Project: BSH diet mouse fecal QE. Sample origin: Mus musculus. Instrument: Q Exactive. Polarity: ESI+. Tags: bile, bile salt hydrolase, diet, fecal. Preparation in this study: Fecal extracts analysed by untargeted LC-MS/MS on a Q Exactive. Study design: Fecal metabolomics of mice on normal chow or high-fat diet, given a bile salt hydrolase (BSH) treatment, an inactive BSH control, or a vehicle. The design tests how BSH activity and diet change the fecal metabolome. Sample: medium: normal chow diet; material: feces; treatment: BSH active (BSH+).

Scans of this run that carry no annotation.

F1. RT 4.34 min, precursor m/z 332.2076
strong (>30%): 204.1108 203.1067 279.1959 113.0599 153.0915 81.0703
medium (5-30%): 251.2035 286.1908 95.0858 219.0454 288.9131

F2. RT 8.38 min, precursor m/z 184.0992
strong (>30%): 184.0996 113.9639 114.9661
medium (5-30%): 141.9835 142.9611 141.9590 118.9677 160.9722 131.9747 132.9764 142.9920
weak (<5%): 90.9475 159.9690 97.9688 119.9679 156.9759 91.9483 127.9678 100.9568 116.9514 125.0237 98.9702 107.0602 117.9593 89.9402 119.9759 88.9319 133.9597
